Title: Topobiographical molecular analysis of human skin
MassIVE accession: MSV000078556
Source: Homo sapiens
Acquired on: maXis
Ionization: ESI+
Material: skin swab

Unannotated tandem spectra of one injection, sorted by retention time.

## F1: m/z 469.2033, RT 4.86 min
469.204;1000
451.323;42
441.263;58
435.269;80
409.179;122
390.218;45
332.229;44
311.182;45
277.135;42
261.111;92
233.080;44
205.084;42
197.008;42
169.087;45
165.121;42
155.107;42
147.117;44
123.042;49

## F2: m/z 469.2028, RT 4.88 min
469.202;1000
467.273;92
451.236;49
435.269;94
433.306;40
431.265;46
409.182;85
310.134;43
310.110;36
261.108;132
239.160;50
223.128;36
205.116;55
193.082;37
167.106;39
147.114;96
105.068;57
104.064;40

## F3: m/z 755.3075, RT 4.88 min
755.307;1000
752.386;99
557.752;82
511.962;79
455.196;132
423.229;104
413.225;104
337.105;99
313.175;82
219.117;76
205.118;82
196.123;96
195.117;76
173.097;96
147.083;82
143.087;113
123.045;87
113.056;76

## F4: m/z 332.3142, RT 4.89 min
332.313;311
315.223;53
294.217;54
270.277;66
155.104;48
150.064;182
149.059;1000
106.037;57
105.033;217

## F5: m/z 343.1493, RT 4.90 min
335.174;42
307.186;40
290.217;45
270.179;40
217.141;42
164.077;131
163.074;1000
119.048;43
105.034;356
103.966;43

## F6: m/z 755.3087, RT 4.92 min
755.310;1000
753.295;61
535.552;59
439.232;85
365.137;67
337.119;87
237.152;61
207.109;57
197.095;81
195.116;105
173.099;57
167.084;110
157.097;79
155.083;77
153.094;57
133.102;95
131.086;83
127.111;57

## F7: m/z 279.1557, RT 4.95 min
279.155;1000
277.177;134
261.187;97
245.188;77
244.230;82
236.118;68
231.056;71
221.114;85
205.158;136
198.012;71
193.118;60
181.089;62
172.075;82
163.071;62
150.024;68
121.094;60
107.085;62
105.038;71

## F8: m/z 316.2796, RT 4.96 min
316.282;314
314.226;59
298.271;109
297.143;94
280.264;200
247.103;69
215.112;62
185.116;64
171.098;99
154.128;57
150.063;129
149.059;1000
139.072;59
131.082;64
128.115;67
125.100;62
106.036;163
105.034;337

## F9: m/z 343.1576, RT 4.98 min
313.153;47
235.178;43
230.105;40
209.151;43
198.140;42
189.122;42
173.115;49
169.118;42
169.100;40
165.075;50
164.078;143
163.074;1000
162.992;43
157.087;82
107.083;45
106.034;42
105.033;386
103.054;47

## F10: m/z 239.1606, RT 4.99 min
239.160;892
223.166;71
221.155;75
221.090;53
218.135;108
201.070;57
172.020;60
165.073;55
164.079;126
163.075;1000
143.076;68
123.043;68
113.061;55
111.039;57
107.083;55
106.035;102
105.032;274
77.995;57

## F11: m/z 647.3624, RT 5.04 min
629.366;247
613.350;127
612.355;143
532.667;116
459.247;131
444.275;116
441.248;159
407.254;116
366.143;116
365.137;199
337.100;1000
335.217;195
334.207;155
303.121;139
262.132;116
227.130;287
155.105;112
131.084;116

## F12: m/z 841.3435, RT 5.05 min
841.348;1000
616.170;97
505.273;91
503.264;91
499.369;104
488.706;104
481.217;101
323.142;87
277.162;94
267.161;114
251.252;87
237.126;87
204.143;91
146.072;87
143.082;225
129.071;128
125.097;87
95.050;97

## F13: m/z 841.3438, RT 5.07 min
841.345;1000
839.319;62
772.404;53
770.450;59
583.803;57
542.239;64
541.230;92
481.223;103
421.193;128
280.178;66
279.167;95
221.130;51
205.096;51
195.115;73
179.086;86
169.102;71
157.100;77
105.069;70

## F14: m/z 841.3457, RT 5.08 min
841.345;1000
838.383;55
837.440;51
722.299;39
629.044;39
582.824;42
542.239;41
541.239;66
518.782;41
481.215;123
421.196;64
380.225;45
280.175;45
279.174;59
187.111;41
131.087;52
117.070;62
107.086;45

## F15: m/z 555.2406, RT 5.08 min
555.241;1000
553.326;163
553.294;247
552.351;133
537.327;103
523.318;100
522.339;93
521.351;143
503.299;133
310.222;137
255.204;87
227.127;130
189.128;93
145.100;117
131.087;90
109.101;97
105.067;123
95.084;107

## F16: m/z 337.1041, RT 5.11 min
337.105;1000
335.216;149
334.212;37
317.222;32
277.188;26
263.077;28
231.071;26
223.164;30
219.102;32
190.119;30
187.156;28
183.098;28
163.147;28
148.085;36
129.073;26
127.075;28
115.056;38
115.005;32

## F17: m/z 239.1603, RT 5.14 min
239.161;648
226.114;76
223.134;86
202.029;79
199.118;89
169.125;69
165.070;69
164.078;135
163.074;1000
161.999;86
149.018;69
144.034;86
127.075;79
125.097;82
123.081;69
117.089;76
113.092;72
105.031;631

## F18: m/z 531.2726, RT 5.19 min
531.272;308
434.179;65
415.209;129
411.177;62
397.203;96
277.175;53
263.125;90
261.110;70
243.100;73
235.142;71
135.080;91
133.064;177
122.080;58
120.087;113
119.085;1000
107.085;53
105.069;57
91.055;47

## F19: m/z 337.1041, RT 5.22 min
337.104;1000
335.222;373
316.946;28
277.224;33
247.159;26
233.158;26
209.119;30
208.102;26
171.107;26
167.099;34
160.117;28
153.066;26
149.062;29
145.124;30
123.082;33
112.006;28
107.087;30
95.089;33

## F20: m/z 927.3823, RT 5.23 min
927.384;1000
924.399;53
923.469;61
923.014;89
567.266;53
507.233;71
447.216;71
365.209;102
323.199;71
305.190;55
247.143;76
219.113;58
193.098;76
157.098;69
145.062;56
131.086;64
117.069;61
105.069;66

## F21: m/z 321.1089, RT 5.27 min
321.110;1000
319.192;105
319.152;29
307.124;33
303.223;31
290.190;29
279.221;29
259.164;49
256.091;29
231.213;27
203.105;29
203.085;27
193.085;29
191.181;29
189.007;27
137.056;33
127.108;29
100.990;31

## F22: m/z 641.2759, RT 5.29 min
641.279;1000
639.300;56
625.352;69
581.249;60
497.225;54
461.210;65
365.138;67
297.171;73
227.162;62
199.148;246
155.083;62
145.100;65
135.080;76
131.085;80
128.063;58
117.069;88
107.085;73
105.068;101

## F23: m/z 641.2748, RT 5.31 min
641.276;1000
639.335;113
639.255;67
638.350;99
638.317;65
607.344;72
452.129;72
435.274;67
300.281;67
241.158;63
213.090;70
199.144;159
179.003;63
177.027;65
161.059;63
155.081;99
145.100;113
93.068;67

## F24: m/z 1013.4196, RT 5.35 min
1013.421;1000
833.349;100
773.327;100
713.318;120
653.305;147
593.276;107
534.262;100
533.257;93
391.220;133
263.138;113
232.118;147
206.122;93
195.115;227
169.105;140
149.057;90
130.078;97
129.069;93
125.060;97

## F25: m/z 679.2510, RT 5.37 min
658.424;52
520.781;52
418.177;62
388.253;58
371.215;54
367.202;70
367.141;54
366.136;270
365.136;1000
360.140;52
345.215;72
339.104;74
338.108;136
337.101;594
149.055;83
121.101;66
119.090;74
105.035;120

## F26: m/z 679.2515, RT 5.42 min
367.138;74
366.138;292
365.231;45
365.134;1000
338.107;110
337.103;680

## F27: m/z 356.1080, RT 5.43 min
356.109;165
353.177;43
341.229;50
286.093;40
149.059;1000
105.033;199

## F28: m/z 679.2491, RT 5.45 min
367.137;54
366.137;348
365.230;43
365.134;1000
339.111;50
338.107;107
337.103;610
285.159;41

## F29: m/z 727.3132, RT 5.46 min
727.314;1000
724.363;47
647.319;48
427.209;70
412.237;57
411.232;152
373.213;51
366.141;54
337.103;66
316.125;51
293.212;69
293.174;56
225.160;149
171.116;51
155.079;88
139.111;45
129.069;92
105.067;61

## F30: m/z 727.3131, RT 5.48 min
727.315;1000
723.434;71
675.362;69
618.823;64
543.313;66
416.063;69
415.255;89
397.220;84
337.208;89
227.126;80
225.161;153
210.137;64
197.143;80
197.123;84
183.114;66
156.089;77
145.100;86
133.102;102

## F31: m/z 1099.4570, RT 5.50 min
1099.455;1000
1097.490;79
1096.495;88
979.416;108
920.404;88
919.389;103
860.374;84
859.374;248
800.346;116
799.351;183
740.334;114
739.328;95
679.298;84
619.289;88
477.259;77
207.115;86
187.109;105
117.070;77

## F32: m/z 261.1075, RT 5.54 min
261.110;1000
259.282;135
244.180;72
234.112;80
219.214;57
209.151;132
208.136;66
202.032;66
195.068;60
192.073;57
183.131;57
161.092;57
155.983;55
151.117;63
149.093;57
147.116;55
137.058;63
107.081;80

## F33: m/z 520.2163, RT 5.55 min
518.311;87
501.322;120
499.325;92
464.333;79
337.122;269
311.213;76
293.101;701
255.175;73
221.134;73
209.149;92
194.087;87
193.086;236
184.073;204
163.073;168
150.064;226
149.059;1000
105.033;486
99.039;73

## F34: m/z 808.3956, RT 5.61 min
733.366;310
732.351;676
731.349;1000
633.282;260
432.244;331
431.242;584
391.204;296
311.200;366
293.212;260
197.131;289
195.113;310
181.097;260
157.104;324
154.077;268
145.105;253
141.072;338
129.071;324
128.063;246

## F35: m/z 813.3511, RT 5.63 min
813.350;1000
733.360;79
633.291;62
491.280;71
469.244;86
439.289;64
311.196;75
251.180;139
251.082;68
189.136;62
182.104;71
169.101;84
146.079;60
143.082;77
131.085;143
129.072;113
119.086;137
105.069;161

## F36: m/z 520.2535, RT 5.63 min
517.313;103
517.272;70
503.217;109
477.284;67
427.166;93
328.240;65
309.175;103
268.157;65
265.101;196
239.129;142
222.135;83
221.114;240
205.121;65
164.077;155
163.074;1000
149.022;65
117.090;385
105.032;344

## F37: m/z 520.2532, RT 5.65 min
520.255;149
518.322;145
517.305;196
505.250;137
502.325;106
358.147;114
337.100;129
324.150;129
221.115;235
207.066;145
184.069;847
163.074;1000
159.114;106
124.998;341
117.093;274
106.040;102
105.031;212
104.105;310

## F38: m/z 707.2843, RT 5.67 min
705.410;65
571.366;58
559.274;62
543.314;74
395.277;62
393.238;97
366.140;312
365.134;1000
362.449;58
308.054;58
294.149;56
283.978;58
184.073;60
181.105;62
155.093;60
137.130;144
122.085;60
107.085;83

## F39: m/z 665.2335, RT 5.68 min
614.439;104
393.212;104
365.136;258
361.916;104
352.124;198
351.208;134
351.120;1000
338.112;261
337.102;601
326.187;90
296.989;104
283.160;101
253.115;90
226.925;90
199.147;101
163.112;90
113.058;90
97.059;86

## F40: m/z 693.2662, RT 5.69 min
691.456;83
689.370;100
643.438;86
595.602;100
427.066;83
379.241;89
366.136;375
365.135;534
352.124;171
351.121;1000
349.182;91
227.123;91
193.118;83
185.094;83
149.062;86
147.121;80
145.069;83
135.117;86

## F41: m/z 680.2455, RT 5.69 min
677.373;58
546.670;48
367.137;55
366.140;269
365.134;1000
352.124;162
351.120;213
339.113;54
338.103;146
337.103;808

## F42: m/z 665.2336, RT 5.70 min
663.372;88
637.534;49
447.314;77
426.233;64
365.133;81
355.181;47
353.121;64
353.079;58
352.123;184
351.198;51
351.120;1000
338.109;86
337.103;646
317.183;51
236.803;54
122.102;47
108.050;47
105.073;56

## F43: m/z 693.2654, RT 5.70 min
638.342;72
614.301;72
570.136;65
509.967;78
485.275;67
442.291;70
381.100;106
367.175;62
366.140;439
365.134;936
353.126;93
352.120;186
351.247;83
351.119;1000
261.171;67
221.078;67
213.157;72
122.081;65

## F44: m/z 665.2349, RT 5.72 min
352.121;152
351.118;1000
338.107;198
337.103;806

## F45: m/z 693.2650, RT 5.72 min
691.393;85
689.332;44
676.458;44
513.696;44
471.339;56
367.084;54
366.136;302
365.229;47
365.135;1000
353.122;44
352.122;219
351.119;619
337.104;75
317.215;46
287.130;44
228.129;46
212.166;44
103.046;44

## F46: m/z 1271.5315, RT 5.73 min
1271.532;1000
1268.598;86
1267.590;143
1212.502;177
1211.511;216
1152.489;131
1151.494;235
1093.487;98
1091.469;282
1033.433;73
1031.433;129
913.410;92
911.403;143
851.375;80
731.335;71
649.343;71
529.296;104
181.106;84

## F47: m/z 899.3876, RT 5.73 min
899.391;1000
659.300;87
600.286;79
539.251;79
419.222;96
338.221;78
277.195;91
227.141;83
223.156;96
222.133;89
221.131;66
181.098;98
161.094;85
145.098;132
121.061;89
119.082;66
115.054;72
105.066;79

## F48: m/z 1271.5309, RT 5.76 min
1271.529;1000
1213.515;88
1212.540;95
1212.491;84
1211.511;232
1154.486;79
1153.493;90
1152.490;120
1151.495;235
1151.483;139
1092.473;200
1091.464;190
1031.446;162
972.425;79
971.432;105
851.375;141
206.108;77
167.087;98

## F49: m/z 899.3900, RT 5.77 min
899.386;1000
897.585;53
896.533;79
896.436;53
895.434;44
849.841;53
572.821;44
457.258;56
337.219;47
277.195;81
211.133;45
199.145;75
193.098;88
157.100;50
145.098;54
143.084;51
95.087;56
91.052;51

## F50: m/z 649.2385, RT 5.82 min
647.402;47
647.273;45
366.136;145
365.133;431
338.108;265
337.205;68
337.103;1000
315.119;41

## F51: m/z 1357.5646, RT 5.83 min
1357.568;1000
1354.606;79
1299.552;101
1298.555;133
1297.555;263
1239.530;96
1238.536;195
1237.518;280
1178.496;135
1177.502;246
1118.495;73
1117.478;120
1057.464;122
997.430;103
938.413;79
675.348;71
496.284;86
195.115;79

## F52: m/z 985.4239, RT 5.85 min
985.427;1000
981.497;95
904.406;67
805.359;65
685.313;93
672.452;75
671.435;63
625.299;85
565.282;65
505.258;115
363.227;117
233.123;79
207.114;73
197.128;73
193.098;109
155.081;83
129.070;77
105.066;87

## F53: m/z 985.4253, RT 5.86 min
985.424;1000
904.449;56
745.346;58
672.449;64
671.448;49
625.291;59
565.279;54
423.249;45
303.209;64
222.138;54
210.135;49
195.115;52
181.105;65
169.096;47
167.085;71
128.059;55
119.086;86
117.071;70

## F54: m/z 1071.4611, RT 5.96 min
1071.458;1000
1067.515;102
992.459;92
951.416;100
831.370;76
771.357;74
713.342;86
711.339;74
330.235;110
329.230;82
215.141;80
205.100;82
185.130;86
181.101;80
169.100;90
145.100;96
141.066;108
119.085;112

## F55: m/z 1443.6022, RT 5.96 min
1443.600;1000
1439.638;126
1438.641;113
1387.677;110
1385.581;184
1384.583;416
1383.588;471
1325.561;194
1324.553;232
1323.568;242
1265.579;103
1263.542;135
1203.542;226
1143.511;119
1083.498;103
467.252;100
418.202;97
223.139;110

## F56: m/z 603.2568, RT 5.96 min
601.360;127
588.385;65
391.287;60
382.706;62
366.137;314
365.136;1000
356.160;60
337.104;130
262.111;122
261.108;585
249.070;58
191.093;58
187.112;70
165.131;58
145.105;60
131.085;62
127.075;58
124.123;72

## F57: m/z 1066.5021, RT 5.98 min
1066.507;1000
991.470;174
990.460;184
989.477;164
891.392;144
711.327;239
389.244;463
273.161;224
271.141;209
231.116;179
223.146;219
219.114;179
209.131;174
197.128;179
189.136;154
129.069;154
119.086;353
110.074;144

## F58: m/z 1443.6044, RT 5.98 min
1443.603;1000
1386.604;154
1385.588;346
1384.583;404
1383.581;334
1324.568;279
1323.563;188
1264.560;180
1263.540;210
1143.489;125
1083.489;96
953.454;107
821.408;110
642.350;88
620.313;85
462.289;92
295.170;85
233.125;96

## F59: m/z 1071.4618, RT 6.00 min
1071.464;1000
1068.515;109
1067.504;135
1066.522;109
771.350;286
712.329;148
651.314;167
563.240;122
541.276;135
450.277;145
329.218;109
263.173;145
219.116;138
193.093;141
185.134;113
157.100;125
107.083;129
105.070;180

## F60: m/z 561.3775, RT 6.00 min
561.375;1000
553.366;414
552.867;177
531.365;173
504.585;122
492.158;118
365.134;143
358.211;122
331.175;118
277.138;152
235.166;156
233.192;236
177.108;127
163.113;160
123.067;122
121.062;186
119.085;181
105.034;211

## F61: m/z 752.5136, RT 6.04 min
752.515;1000
737.477;58
736.492;79
735.488;136
732.477;52
578.603;52
524.590;56
454.236;66
444.313;54
420.005;52
334.192;60
233.190;78
225.120;52
217.114;52
164.121;50
131.085;85
121.063;85
118.076;52

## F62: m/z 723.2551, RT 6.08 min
383.109;148
382.112;263
381.110;1000

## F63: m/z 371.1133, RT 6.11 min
371.115;783
368.145;106
357.047;64
354.271;77
353.264;109
309.100;81
293.037;86
276.011;62
269.229;72
262.996;59
253.010;91
191.017;67
165.085;59
164.078;64
163.074;948
132.971;62
106.037;222
105.032;1000

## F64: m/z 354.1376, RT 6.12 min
354.138;1000
335.156;82
315.101;94
313.329;98
311.175;86
294.204;82
293.117;106
271.118;90
261.222;82
220.136;102
219.114;90
213.061;90
207.085;94
181.124;114
163.075;306
145.100;82
105.032;567
99.081;102

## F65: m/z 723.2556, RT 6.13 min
383.110;143
382.113;273
381.109;1000

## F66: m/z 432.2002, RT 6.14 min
414.097;61
385.117;98
343.149;61
336.296;73
302.110;67
302.051;76
301.170;67
283.095;67
261.161;88
241.081;73
164.077;210
163.074;1000
160.119;73
132.070;58
115.076;61
115.052;61
106.034;107
105.032;287

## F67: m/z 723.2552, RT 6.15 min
383.110;116
382.111;205
381.109;1000

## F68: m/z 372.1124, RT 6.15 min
372.111;369
370.111;530
369.100;50
357.324;52
311.093;64
310.095;83
309.092;68
300.078;49
221.013;80
191.012;49
189.106;50
166.993;64
164.077;130
163.074;977
106.008;52
105.074;50
105.033;1000
94.072;47

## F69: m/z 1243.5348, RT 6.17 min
1243.534;1000
1239.592;110
1183.521;185
1124.505;120
1123.494;136
1063.470;305
1003.470;166
944.416;140
884.420;130
883.428;123
823.387;120
562.325;127
501.300;114
381.259;159
259.147;136
221.134;149
215.134;127
171.117;127

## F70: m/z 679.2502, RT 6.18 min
366.138;270
365.135;1000
338.106;128
337.104;520

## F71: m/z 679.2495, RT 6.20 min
366.138;182
365.134;1000
338.106;101
337.104;482

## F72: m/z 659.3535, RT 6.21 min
657.392;106
657.344;75
612.224;70
498.210;64
455.347;64
451.316;101
438.219;64
399.182;72
377.211;70
367.145;70
366.137;245
365.135;1000
329.221;75
327.218;64
299.197;64
295.227;80
249.158;64
191.090;67

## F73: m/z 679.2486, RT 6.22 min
366.138;304
365.135;1000
338.108;96
337.103;429

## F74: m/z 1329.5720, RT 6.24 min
1329.569;1000
1271.552;119
1270.553;198
1269.542;292
1211.530;110
1210.537;144
1209.538;285
1150.515;119
1149.507;229
1089.501;213
1029.456;135
910.430;138
647.377;151
587.341;103
408.264;103
407.271;122
327.204;100
273.160;135
